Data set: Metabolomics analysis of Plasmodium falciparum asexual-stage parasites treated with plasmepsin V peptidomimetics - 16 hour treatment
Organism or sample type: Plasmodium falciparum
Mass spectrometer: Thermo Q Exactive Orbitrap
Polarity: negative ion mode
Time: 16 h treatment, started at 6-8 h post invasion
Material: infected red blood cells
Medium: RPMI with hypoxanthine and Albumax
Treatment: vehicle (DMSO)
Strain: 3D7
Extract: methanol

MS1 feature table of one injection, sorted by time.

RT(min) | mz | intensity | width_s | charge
14.11 | 565.830 | 1.2e5 | 11 | -
14.11 | 663.086 | 1.2e5 | 6 | -
14.11 | 100.971 | 9.4e4 | 9 | -
14.11 | 422.032 | 5.4e4 | 10 | -
14.11 | 387.837 | 5.0e4 | 9 | -
14.13 | 167.837 | 3.2e5 | 11 | -
14.13 | 162.839 | 3.2e5 | 5 | -
14.13 | 362.898 | 2.7e5 | 15 | -
14.13 | 136.923 | 2.7e5 | 29 | -
14.13 | 171.832 | 2.2e5 | 14 | -
14.13 | 315.902 | 1.4e5 | 12 | -
14.13 | 495.892 | 1.1e5 | 10 | -
14.13 | 143.046 | 7.7e4 | 13 | -
14.14 | 168.836 | 3.2e5 | 13 | -
14.14 | 419.963 | 2.6e5 | 13 | -
14.14 | 567.828 | 1.8e5 | 11 | -
14.14 | 217.071 | 1.4e5 | 5 | -
14.14 | 254.078 | 1.1e5 | 5 | -
14.14 | 453.942 | 9.2e4 | 18 | -
14.14 | 203.985 | 6.5e4 | 16 | -
14.16 | 491.897 | 2.7e5 | 13 | -
14.16 | 549.034 | 1.5e5 | 9 | -
14.16 | 420.035 | 9.4e4 | 8 | -
14.16 | 475.102 | 5.4e4 | 10 | -
14.16 | 130.067 | 5.1e4 | 7 | -
14.16 | 210.089 | 5.1e4 | 12 | -
14.16 | 455.938 | 5.0e4 | 8 | -
14.17 | 262.141 | 3.0e5 | 36 | -
14.17 | 493.895 | 2.4e5 | 15 | -
14.17 | 153.036 | 1.5e5 | 8 | -
14.17 | 175.061 | 1.0e5 | 15 | -
14.17 | 313.904 | 1.0e5 | 5 | -
14.17 | 371.219 | 9.8e4 | 8 | -
14.17 | 342.053 | 5.4e4 | 9 | -
14.19 | 613.162 | 2.5e5 | 10 | 1
14.19 | 168.036 | 1.8e5 | 12 | -
14.19 | 651.117 | 1.6e5 | 10 | -
14.19 | 264.138 | 1.3e5 | 6 | -
14.19 | 217.058 | 1.3e5 | 4 | -
14.19 | 288.066 | 1.1e5 | 13 | -
14.19 | 215.116 | 9.9e4 | 14 | -
14.19 | 487.233 | 9.5e4 | 29 | -
14.21 | 135.895 | 1.2e5 | 9 | -
14.21 | 252.988 | 1.1e5 | 10 | -
14.21 | 134.944 | 7.4e4 | 17 | -
14.21 | 214.981 | 5.5e4 | 11 | -
14.22 | 346.030 | 2.9e5 | 17 | -
14.22 | 306.113 | 2.4e5 | 14 | -
14.22 | 306.106 | 1.8e5 | 12 | -
14.22 | 205.992 | 1.7e5 | 12 | -
14.22 | 92.933 | 1.5e5 | 10 | -
14.22 | 277.927 | 9.8e4 | 8 | -
14.22 | 433.052 | 9.8e4 | 11 | -
14.22 | 144.946 | 9.6e4 | 9 | -
14.22 | 279.925 | 8.2e4 | 7 | -
14.22 | 689.073 | 7.8e4 | 10 | -
14.22 | 418.968 | 7.7e4 | 14 | -
14.24 | 328.059 | 2.2e5 | 16 | -
14.24 | 188.057 | 1.3e5 | 21 | -
14.24 | 199.171 | 8.5e4 | 6 | -
14.24 | 551.031 | 6.9e4 | 8 | -
14.24 | 368.109 | 6.4e4 | 14 | -
14.25 | 132.946 | 1.9e5 | 15 | -
14.25 | 215.074 | 1.2e5 | 4 | -
14.25 | 228.039 | 9.5e4 | 13 | -
14.25 | 192.968 | 9.0e4 | 6 | -
14.25 | 96.959 | 5.3e4 | 10 | -
14.27 | 228.848 | 8.2e4 | 11 | -
14.27 | 157.051 | 5.7e4 | 8 | -
14.28 | 168.043 | 1.3e5 | 14 | -
14.28 | 172.882 | 9.6e4 | 11 | -
14.28 | 241.951 | 8.4e4 | 7 | -
14.28 | 220.033 | 7.2e4 | 8 | -
14.28 | 101.061 | 6.8e4 | 11 | -
14.28 | 299.088 | 6.5e4 | 7 | -
14.28 | 455.921 | 5.7e4 | 6 | -
14.28 | 246.814 | 5.4e4 | 7 | -
14.28 | 489.143 | 5.3e4 | 8 | -
14.28 | 174.879 | 4.9e4 | 10 | -
14.30 | 524.096 | 1.2e5 | 13 | -
14.32 | 112.986 | 7.7e4 | 26 | -
14.32 | 348.082 | 7.1e4 | 9 | -
14.32 | 240.039 | 5.4e4 | 10 | -
14.33 | 381.989 | 1.3e5 | 9 | -
14.33 | 313.129 | 6.8e4 | 8 | -
14.33 | 305.931 | 6.5e4 | 8 | -
14.33 | 310.794 | 5.8e4 | 8 | -
14.33 | 227.202 | 5.4e4 | 28 | -
14.35 | 335.129 | 1.7e5 | 24 | -
14.35 | 267.975 | 9.5e4 | 9 | -
14.35 | 223.985 | 8.5e4 | 9 | -
14.35 | 218.007 | 5.4e4 | 8 | -
14.36 | 282.015 | 1.4e5 | 12 | -
14.36 | 152.012 | 7.9e4 | 12 | -
14.36 | 122.985 | 7.2e4 | 13 | -
14.36 | 144.976 | 6.5e4 | 14 | -
14.36 | 362.123 | 5.2e4 | 10 | -
14.38 | 196.926 | 1.3e5 | 12 | -
14.38 | 250.093 | 9.8e4 | 13 | -
14.38 | 171.139 | 6.2e4 | 28 | -
